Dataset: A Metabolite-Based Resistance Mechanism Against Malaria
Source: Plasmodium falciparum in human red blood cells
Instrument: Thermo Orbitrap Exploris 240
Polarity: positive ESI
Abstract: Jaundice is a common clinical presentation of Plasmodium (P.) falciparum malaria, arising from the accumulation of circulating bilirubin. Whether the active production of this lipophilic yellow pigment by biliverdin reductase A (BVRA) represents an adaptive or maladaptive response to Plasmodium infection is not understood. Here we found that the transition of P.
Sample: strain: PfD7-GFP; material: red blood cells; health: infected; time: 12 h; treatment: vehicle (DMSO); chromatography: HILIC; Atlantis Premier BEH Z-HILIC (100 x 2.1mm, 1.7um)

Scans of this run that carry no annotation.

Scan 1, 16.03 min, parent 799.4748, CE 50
654.354	100
797.742	78
795.676	67
767.443	58
467.190	54
773.949	44
504.861	36

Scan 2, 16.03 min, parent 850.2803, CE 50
767.448	100

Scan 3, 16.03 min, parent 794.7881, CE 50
110.071	100
343.935	49
121.095	43
108.130	42
509.118	41

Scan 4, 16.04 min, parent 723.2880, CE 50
718.863	100

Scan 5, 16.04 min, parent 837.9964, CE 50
110.072	100
129.103	38
120.081	37
816.039	31
107.924	30
175.078	29
747.084	29
457.194	28

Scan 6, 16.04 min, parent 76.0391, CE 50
76.039	100
50.977	51
67.022	44
48.686	41
50.219	40
50.786	39
70.628	38

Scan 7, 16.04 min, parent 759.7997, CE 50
756.372	100
689.531	87

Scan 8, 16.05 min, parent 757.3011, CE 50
654.359	100
538.225	68
553.305	67
466.277	62
637.345	61
467.187	59
554.298	47
728.382	46
732.897	43
749.435	42

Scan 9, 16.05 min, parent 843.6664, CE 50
654.363	100
553.303	98
767.443	89
841.227	66
705.889	64
842.062	63
810.435	55
538.224	54
656.372	54
524.246	48

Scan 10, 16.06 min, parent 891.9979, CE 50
767.443	100
654.362	86
553.313	59
830.429	56
527.791	55
412.064	45

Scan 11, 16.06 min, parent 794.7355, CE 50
110.071	100
84.081	74
295.167	41
120.081	40
201.088	37
352.275	37
149.844	37
338.698	35
269.151	34

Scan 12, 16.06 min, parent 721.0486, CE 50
1197.608	100
1048.571	98
720.881	81

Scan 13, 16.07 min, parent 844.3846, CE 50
654.355	100
623.347	65
553.305	64
561.940	61
480.311	56
554.313	55

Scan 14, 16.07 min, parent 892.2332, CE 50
833.134	100
767.458	78
654.368	77
861.430	73
852.478	73
827.449	64
469.234	61
590.339	59
424.121	55

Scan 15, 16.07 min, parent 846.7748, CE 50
4509.274	100
2637.240	84
1305.809	74
951.203	73
2451.586	72
1020.616	69
1042.254	63

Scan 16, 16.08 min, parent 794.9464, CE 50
110.072	100
84.081	71
325.004	47
86.096	46
146.811	40

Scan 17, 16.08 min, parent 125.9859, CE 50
108.045	100
84.960	81
87.619	61
118.401	54

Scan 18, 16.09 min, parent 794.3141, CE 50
110.071	100
86.096	56
84.081	56
105.968	41
237.085	39

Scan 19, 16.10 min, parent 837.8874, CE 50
110.071	100
120.081	46
228.420	38
334.396	30

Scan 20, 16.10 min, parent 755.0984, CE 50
228.426	100
83.060	61
245.785	55
257.388	54
201.362	54
89.646	47

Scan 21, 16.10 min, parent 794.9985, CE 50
110.072	100
84.081	86
204.790	47
87.104	44

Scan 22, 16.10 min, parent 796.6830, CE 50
654.353	100
767.449	97
467.185	51
772.429	50
497.214	41
768.443	36
749.448	35
554.275	32
655.355	30
791.410	29

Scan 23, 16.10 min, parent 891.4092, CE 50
767.443	100
654.357	93
655.362	59
768.450	54
553.307	49
866.506	46
467.188	46
820.486	43
637.339	41
772.427	40

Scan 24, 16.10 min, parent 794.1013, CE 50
110.072	100
129.102	46
84.081	46
86.097	45
454.409	39
347.974	38
370.273	37
478.667	35
171.042	34
659.376	33

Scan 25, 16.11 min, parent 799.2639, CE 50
767.441	100
654.361	92
657.377	80
553.309	51
513.266	48
479.481	47

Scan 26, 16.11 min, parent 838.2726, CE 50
110.071	100
129.102	72
120.081	66
136.076	34
666.295	33
169.034	31
224.099	29
637.036	28
221.143	28
190.009	27

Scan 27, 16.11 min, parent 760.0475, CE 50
654.362	100

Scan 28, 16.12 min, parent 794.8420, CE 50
110.071	100
661.706	76
84.081	75
123.910	74
126.865	73

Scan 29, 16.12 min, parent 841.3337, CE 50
767.440	100
654.357	81
768.448	42
553.308	40
467.189	37
772.426	34
656.369	32
655.362	27
772.928	27
749.445	25

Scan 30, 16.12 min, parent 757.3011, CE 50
654.365	100
655.365	38
553.314	33
637.320	31
754.754	29
445.209	26
693.896	25
467.186	25
610.312	25
628.350	24

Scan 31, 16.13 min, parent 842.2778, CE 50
654.356	100
829.729	62
820.478	46
767.436	46
475.729	45
524.261	43
772.929	41
538.220	36

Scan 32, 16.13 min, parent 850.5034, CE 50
767.445	100
652.413	80
553.306	69
653.398	60
533.764	59
507.745	58

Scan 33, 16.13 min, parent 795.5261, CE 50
2385.951	100
1057.353	75

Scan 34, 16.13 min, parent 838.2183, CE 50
110.071	100
129.102	44
105.883	24
153.967	21

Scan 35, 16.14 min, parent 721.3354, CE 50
654.365	100
592.325	95
535.802	93

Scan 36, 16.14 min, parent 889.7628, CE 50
820.485	100
654.362	96
767.443	90

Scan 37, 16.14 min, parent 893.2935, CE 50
654.359	100
767.451	100
553.302	53
467.184	46
749.445	37
772.417	31
706.420	31
719.425	30
410.873	28

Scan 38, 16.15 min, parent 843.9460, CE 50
654.360	100
767.453	71
553.313	58
772.412	52
637.335	50
820.505	46
726.393	45
752.702	45
768.439	45
633.326	44

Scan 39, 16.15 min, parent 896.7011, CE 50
1054.596	100
931.504	78

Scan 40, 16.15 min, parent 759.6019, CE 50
654.358	100
656.368	92
749.442	71
698.271	71
756.412	69
553.310	62
454.329	59

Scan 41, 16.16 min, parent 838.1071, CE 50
110.071	100
445.002	40
129.102	39
691.084	38

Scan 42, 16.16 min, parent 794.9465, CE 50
137.901	100
610.726	94
579.244	90
200.064	77

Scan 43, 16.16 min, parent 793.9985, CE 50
110.071	100
84.081	74
679.009	45
414.719	44
372.038	42
86.097	41
272.245	40

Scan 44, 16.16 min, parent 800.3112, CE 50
671.025	100
619.367	100

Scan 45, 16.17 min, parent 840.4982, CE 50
767.445	100
654.359	77
693.384	52
467.190	39
810.938	38
554.267	37
768.443	36
524.242	33

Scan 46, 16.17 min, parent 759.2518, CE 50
654.358	100
682.018	73
759.261	71
482.423	71
482.510	55

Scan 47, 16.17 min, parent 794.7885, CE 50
110.071	100
771.272	69
120.081	68
351.228	60
754.844	56
218.067	56
86.096	55
625.457	54
118.055	53
161.909	50

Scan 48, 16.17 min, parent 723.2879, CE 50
568.734	100
680.710	89

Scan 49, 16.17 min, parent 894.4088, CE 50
767.449	100
553.300	73
654.356	67
807.399	57
738.793	55
467.185	52

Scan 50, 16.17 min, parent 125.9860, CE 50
84.960	100
108.044	95
97.840	71

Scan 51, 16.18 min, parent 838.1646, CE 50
110.072	100
120.081	52
160.875	37
399.243	33

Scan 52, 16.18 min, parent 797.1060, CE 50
654.357	100
767.435	84
553.310	48
655.363	43
768.447	35
772.423	32
524.246	29
749.445	28
637.327	26
467.187	26

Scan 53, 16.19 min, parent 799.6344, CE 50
767.442	100
654.357	92
795.208	55
772.415	52
695.374	48
575.315	44
403.496	42

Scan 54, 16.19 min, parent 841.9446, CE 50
654.357	100
767.441	93
820.492	51
768.446	49
655.360	48
637.334	48
749.437	44
553.310	41
467.190	40
554.285	36

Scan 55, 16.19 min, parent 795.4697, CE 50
110.071	100
129.103	56
228.420	54
744.160	41
186.393	40
87.796	38
167.367	38

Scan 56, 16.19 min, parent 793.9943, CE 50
110.072	100
217.377	66
142.499	66
443.059	60
617.518	55

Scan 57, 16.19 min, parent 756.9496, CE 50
654.359	100
656.367	52
466.278	51
753.509	48
749.444	43
467.190	41
553.311	35
637.307	35
400.168	32
445.214	29

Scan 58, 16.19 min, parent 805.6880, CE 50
611.528	100
411.643	98
449.556	92

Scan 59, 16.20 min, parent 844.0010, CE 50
767.445	100
654.361	66
841.385	45
840.460	44
553.314	39
655.365	37
822.395	35
601.320	35
467.183	34
729.412	31

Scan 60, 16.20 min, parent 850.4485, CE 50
767.440	100
654.359	89

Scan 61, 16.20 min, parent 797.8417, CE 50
654.359	100
767.448	73
693.386	64
791.408	53
553.312	53
749.439	51
728.902	47
409.251	47
412.306	45

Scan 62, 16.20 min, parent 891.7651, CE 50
654.362	100
767.446	63
655.355	48

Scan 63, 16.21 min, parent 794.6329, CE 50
110.071	100
228.434	45
84.081	44
161.739	34
575.409	34
402.517	33
148.716	30

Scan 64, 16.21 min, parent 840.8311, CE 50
767.438	100
654.359	89
553.308	52
768.448	42
466.277	41
467.189	40
772.422	38
749.448	36
655.364	31
820.482	30

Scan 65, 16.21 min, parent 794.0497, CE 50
110.071	100
84.081	54
129.102	44
120.081	41
136.076	40
457.226	34

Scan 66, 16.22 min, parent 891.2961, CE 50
767.439	100
654.356	91
553.312	55
655.364	51
866.512	49
820.486	45
768.439	44
467.189	43
749.443	41
637.336	36

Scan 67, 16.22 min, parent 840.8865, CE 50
767.443	100
654.356	78
553.311	50
467.190	41
768.442	40
637.337	36
655.358	33
400.164	32
693.379	30
749.441	30

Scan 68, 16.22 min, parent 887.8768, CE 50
419.710	100
662.683	90

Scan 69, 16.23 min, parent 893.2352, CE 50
654.364	100
767.438	64
866.509	47
888.968	39
839.450	38
836.185	35
460.189	34
710.411	33
553.309	33

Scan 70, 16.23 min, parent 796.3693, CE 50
767.441	100
654.360	78
792.117	71
538.223	49
411.028	46
693.371	45
749.445	42
637.322	42

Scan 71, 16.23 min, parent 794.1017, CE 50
591.338	100
519.558	91
528.223	80
493.735	80
564.477	77
441.820	75
482.808	74
682.739	73
692.953	73
612.652	72

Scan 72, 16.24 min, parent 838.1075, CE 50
110.071	100
120.081	44
257.161	28
701.937	27
177.818	26

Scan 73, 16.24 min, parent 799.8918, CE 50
693.395	100
654.363	92
767.436	91
499.038	81
637.323	78
795.438	77
571.831	76

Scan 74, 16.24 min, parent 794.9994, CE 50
110.072	100
127.143	66
371.624	57
129.420	54
529.411	52

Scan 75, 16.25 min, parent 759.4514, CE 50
467.191	100
479.291	63

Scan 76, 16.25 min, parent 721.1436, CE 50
721.138	100
412.225	44
522.691	34

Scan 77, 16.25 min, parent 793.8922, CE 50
423.976	100

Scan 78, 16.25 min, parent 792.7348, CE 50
110.071	100
765.972	92
122.904	82
562.830	81
167.206	77
408.912	75
373.421	72

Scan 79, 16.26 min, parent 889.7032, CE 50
767.452	100
553.310	90
654.362	84
601.821	61

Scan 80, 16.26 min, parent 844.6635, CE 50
654.361	100
840.891	89
623.587	79

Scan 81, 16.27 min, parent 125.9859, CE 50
84.960	100
43.716	55

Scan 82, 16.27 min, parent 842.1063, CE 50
767.443	100
654.358	88
553.311	53
467.190	53
655.359	44
768.445	42
772.925	40
466.272	36
749.432	33
750.440	32

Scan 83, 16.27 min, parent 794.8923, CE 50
110.072	100
276.154	61
702.585	59
302.241	56
208.253	56

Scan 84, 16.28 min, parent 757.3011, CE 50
654.359	100
553.310	59
467.193	43
655.364	41
621.354	39
636.846	36
637.336	31
656.375	29
466.277	28
524.243	28

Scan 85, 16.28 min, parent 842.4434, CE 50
767.443	100
654.358	48
472.543	44
553.313	42
773.417	41
446.213	38
731.354	36

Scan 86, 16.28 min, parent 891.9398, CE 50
654.356	100
767.439	70
866.491	62
768.441	59
880.485	57
749.443	55
832.752	52
795.424	49
839.442	48
553.312	46

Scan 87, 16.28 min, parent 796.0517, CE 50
5888.416	100
1639.836	88
888.200	81

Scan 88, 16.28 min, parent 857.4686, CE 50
739.393	100

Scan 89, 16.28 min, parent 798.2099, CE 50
654.366	100
767.436	88

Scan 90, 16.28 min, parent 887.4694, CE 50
3879.333	100
1065.069	76

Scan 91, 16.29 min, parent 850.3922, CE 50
671.365	100

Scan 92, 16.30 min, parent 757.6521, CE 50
654.361	100
538.228	74
467.192	63
656.370	55
524.248	54
749.440	52
554.311	52
553.311	50
466.279	48
494.276	47

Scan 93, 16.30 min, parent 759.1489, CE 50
757.014	100
503.513	78
721.393	77

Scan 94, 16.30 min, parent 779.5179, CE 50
413.151	100
460.718	100

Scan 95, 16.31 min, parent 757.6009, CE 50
654.359	100
524.245	53
655.363	51
553.306	44
736.359	40
497.220	36
467.190	35
494.270	33
476.259	30

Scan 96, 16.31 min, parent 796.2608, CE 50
767.438	100
793.741	89
467.190	79
538.236	78

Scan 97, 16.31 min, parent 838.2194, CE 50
110.071	100
120.081	74
525.495	43
129.102	41
307.821	36
711.633	31
621.150	31
200.794	30
639.880	28
620.220	28

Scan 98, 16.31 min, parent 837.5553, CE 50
110.071	100
120.081	29
217.589	22
137.807	22
178.658	20
383.368	19
216.699	18

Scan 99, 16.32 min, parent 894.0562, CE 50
767.446	100
894.069	58
524.256	44
412.218	43
841.461	43

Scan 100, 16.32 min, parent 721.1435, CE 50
492.943	100
416.542	94
